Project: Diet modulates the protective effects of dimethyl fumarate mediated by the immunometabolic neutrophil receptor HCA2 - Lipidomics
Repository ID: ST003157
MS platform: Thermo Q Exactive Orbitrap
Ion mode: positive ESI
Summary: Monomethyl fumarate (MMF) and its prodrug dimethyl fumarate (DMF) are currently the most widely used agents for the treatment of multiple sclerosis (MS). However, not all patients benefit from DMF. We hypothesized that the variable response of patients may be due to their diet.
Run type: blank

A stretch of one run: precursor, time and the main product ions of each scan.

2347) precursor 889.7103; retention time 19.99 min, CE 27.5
strong (>30%): 91.952
medium (5-30%): 68.517 97.061 120.246 167.604 177.419 264.361 378.340

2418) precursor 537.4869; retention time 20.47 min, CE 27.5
strong (>30%): 57.070 71.086 81.070 83.086 85.102 91.950 95.086 109.102 537.491
medium (5-30%): 97.102 121.101 145.176 529.105

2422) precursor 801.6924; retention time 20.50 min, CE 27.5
strong (>30%): 91.952 523.470 801.700
medium (5-30%): 86.071 305.183 537.490 628.361

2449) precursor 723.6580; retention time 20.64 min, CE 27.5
strong (>30%): 90.984 91.952 104.982 272.252 530.823 551.321

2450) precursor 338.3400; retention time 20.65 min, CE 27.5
strong (>30%): 83.086 91.950 97.102 183.914 241.220 338.342

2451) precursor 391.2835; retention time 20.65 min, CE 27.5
strong (>30%): 50.511 51.880 54.750 59.064 59.493 60.560 63.471 91.951 143.716 184.290 201.158

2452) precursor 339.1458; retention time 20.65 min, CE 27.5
strong (>30%): 62.982 91.953
medium (5-30%): 91.948 154.955 245.207 265.878

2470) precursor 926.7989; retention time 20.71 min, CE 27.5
strong (>30%): 71.086 81.070 83.086 85.101 91.953 95.086 97.102 106.908 109.102 187.188 354.366 579.533 751.675 886.324 896.048
medium (5-30%): 95.998 96.083

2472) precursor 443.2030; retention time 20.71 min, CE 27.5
strong (>30%): 72.955 78.103 91.949 91.954 117.160 130.832 194.237 254.153

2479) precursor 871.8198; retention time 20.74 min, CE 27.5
strong (>30%): 91.950 346.911 566.280 656.724
medium (5-30%): 603.938

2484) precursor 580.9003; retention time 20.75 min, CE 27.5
strong (>30%): 91.948 91.953 107.056 129.109 232.837 279.772 401.051

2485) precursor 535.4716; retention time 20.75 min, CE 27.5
strong (>30%): 91.952 129.015 178.874 190.230 287.016 482.780

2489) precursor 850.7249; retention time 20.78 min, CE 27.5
strong (>30%): 81.070 91.954 95.086 97.102 551.496 577.513 578.525 704.133 789.925

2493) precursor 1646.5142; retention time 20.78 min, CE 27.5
strong (>30%): 834.756 835.760
medium (5-30%): 545.456 570.549 571.552 592.531 593.534
weak (<5%): 523.473

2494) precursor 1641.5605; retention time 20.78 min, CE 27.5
strong (>30%): 523.474 570.549 571.552
medium (5-30%): 225.222 272.297 524.477

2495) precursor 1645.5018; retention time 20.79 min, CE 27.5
strong (>30%): 833.750 834.755
medium (5-30%): 523.475 524.477 545.455 569.540 570.549 571.548 572.556 591.526 592.527 833.897 834.597 834.902 1412.525
weak (<5%): 494.350 573.554 1483.504

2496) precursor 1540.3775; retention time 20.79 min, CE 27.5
strong (>30%): 834.757
medium (5-30%): 120.894 190.429 229.319 570.547 592.527
weak (<5%): 150.408

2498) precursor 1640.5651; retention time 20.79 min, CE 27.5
strong (>30%): 523.476 569.541 570.550 827.718 828.716 834.746 835.763
medium (5-30%): 176.825 226.654 275.911 319.395 339.440 390.628 474.259 574.341 592.535 604.999 999.881 1095.839 1388.149

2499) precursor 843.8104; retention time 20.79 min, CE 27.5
strong (>30%): 91.948 91.954 95.086 584.565
medium (5-30%): 78.108 102.021 109.102 133.953 225.223 282.135 486.164 523.470 692.558

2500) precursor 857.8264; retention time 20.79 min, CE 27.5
strong (>30%): 91.949
medium (5-30%): 91.444 91.956 530.290

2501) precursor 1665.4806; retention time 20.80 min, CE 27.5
strong (>30%): 834.754 835.760 853.731 854.735 1098.150 1211.856
medium (5-30%): 117.483 126.226 151.708 152.920

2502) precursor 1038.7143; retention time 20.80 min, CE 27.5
strong (>30%): 90.977 91.951 158.965
medium (5-30%): 190.104 226.952 319.132 540.969 579.554 682.940

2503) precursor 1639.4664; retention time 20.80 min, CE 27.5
strong (>30%): 827.716 834.756
medium (5-30%): 155.032 173.411 268.221 303.074 315.438 341.743 379.348 610.675 724.648 1234.998

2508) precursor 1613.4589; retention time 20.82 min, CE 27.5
strong (>30%): 160.635 170.178 182.537 207.388 217.289 278.645 649.374 801.694 834.754
medium (5-30%): 111.701 136.463

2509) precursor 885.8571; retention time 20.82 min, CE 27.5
strong (>30%): 74.097 91.950
medium (5-30%): 91.103 168.157 189.967 213.237 398.800

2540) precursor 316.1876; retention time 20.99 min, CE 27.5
strong (>30%): 316.189
weak (<5%): 52.068 56.596 58.136 60.792 67.293 70.462 77.394 85.416 102.497 151.103 300.466

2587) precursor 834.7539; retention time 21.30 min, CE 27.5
strong (>30%): 91.948 91.954 284.313 813.029 834.753
medium (5-30%): 70.913 109.861 177.230 195.950 224.897 297.224

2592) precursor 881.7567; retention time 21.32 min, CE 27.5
strong (>30%): 91.952 881.748
medium (5-30%): 65.955 88.873 618.191

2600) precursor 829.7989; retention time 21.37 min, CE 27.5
strong (>30%): 95.086 523.474 570.549
medium (5-30%): 71.086 91.950 225.223 227.041 272.297 375.186 461.171

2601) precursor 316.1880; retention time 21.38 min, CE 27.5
strong (>30%): 316.190
medium (5-30%): 260.125
weak (<5%): 54.896 71.943 91.954

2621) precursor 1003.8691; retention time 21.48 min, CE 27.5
strong (>30%): 91.952 295.098 309.150 351.158
medium (5-30%): 125.039 272.082

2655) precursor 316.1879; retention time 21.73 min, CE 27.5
strong (>30%): 316.189
weak (<5%): 91.953 116.999 260.129 294.824

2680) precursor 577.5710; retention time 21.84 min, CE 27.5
strong (>30%): 91.951 93.037 577.578
medium (5-30%): 60.012 71.086 75.026 116.053 189.773 238.918

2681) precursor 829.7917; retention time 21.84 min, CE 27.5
strong (>30%): 91.950 227.023 570.548 578.286
medium (5-30%): 93.037 114.152 116.053 135.165 224.766 410.137

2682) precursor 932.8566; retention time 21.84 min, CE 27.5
strong (>30%): 71.086 81.070 83.086 91.954 95.086 97.102 109.102 121.102 421.453 633.588 661.621

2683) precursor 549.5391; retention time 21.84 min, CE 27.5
strong (>30%): 75.026 91.952 93.037 549.546
medium (5-30%): 81.912 116.053 465.063

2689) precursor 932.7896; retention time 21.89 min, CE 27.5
strong (>30%): 91.951 661.611
medium (5-30%): 71.086 72.927 81.002 208.769 275.771 282.006 397.863 687.349 878.922

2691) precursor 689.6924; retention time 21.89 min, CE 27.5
strong (>30%): 91.952 93.037 369.351 689.701
medium (5-30%): 318.774 539.376 546.345

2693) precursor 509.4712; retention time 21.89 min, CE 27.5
strong (>30%): 91.952 93.037 278.867 386.813 413.157 509.472
medium (5-30%): 62.899

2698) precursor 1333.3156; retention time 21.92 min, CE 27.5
strong (>30%): 369.353
medium (5-30%): 95.086 109.102 135.117 147.117 149.133 161.133 175.149 189.164 243.212
weak (<5%): 233.227 247.243 259.243 370.356

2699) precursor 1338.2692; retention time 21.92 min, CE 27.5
strong (>30%): 312.290 680.635
medium (5-30%): 369.352
weak (<5%): 370.356 679.626

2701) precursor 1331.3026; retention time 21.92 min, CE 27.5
strong (>30%): 369.353
medium (5-30%): 91.952 109.101 135.117 147.117 161.133 175.149 215.179 243.211
weak (<5%): 95.086 189.164 203.180

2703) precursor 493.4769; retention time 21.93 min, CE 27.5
strong (>30%): 93.037 493.483
medium (5-30%): 52.959 57.894 71.959 75.026 91.948 91.953 219.272 451.027

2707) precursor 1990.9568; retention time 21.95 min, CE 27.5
strong (>30%): 369.353
medium (5-30%): 147.117 161.133 175.149 243.211 370.356
weak (<5%): 149.133 259.243

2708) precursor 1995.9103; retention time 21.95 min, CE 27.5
strong (>30%): 312.290 680.635
medium (5-30%): 369.352 681.639
weak (<5%): 679.630

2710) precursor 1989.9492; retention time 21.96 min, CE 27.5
strong (>30%): 369.352
medium (5-30%): 147.117 161.133 175.149
weak (<5%): 233.228 243.211 370.357

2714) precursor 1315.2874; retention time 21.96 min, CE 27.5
strong (>30%): 91.950 147.118 369.353
medium (5-30%): 101.912 109.102 161.133 215.179 411.683 839.160

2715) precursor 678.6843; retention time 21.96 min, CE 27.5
strong (>30%): 91.952 371.361
medium (5-30%): 147.118 162.136 176.152 370.356 372.362 538.081

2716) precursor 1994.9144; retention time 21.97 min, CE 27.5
strong (>30%): 369.352 370.356 680.635
medium (5-30%): 147.117 149.133 161.133 175.149 243.212 311.285 312.290 371.359 679.630
weak (<5%): 162.136 203.181 215.180 233.227 259.243 287.275

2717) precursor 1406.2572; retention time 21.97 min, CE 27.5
strong (>30%): 298.711 299.810 652.555 1052.247 1064.960

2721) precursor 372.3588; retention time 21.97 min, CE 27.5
strong (>30%): 128.128 372.363
medium (5-30%): 90.107 91.953 146.167 249.734
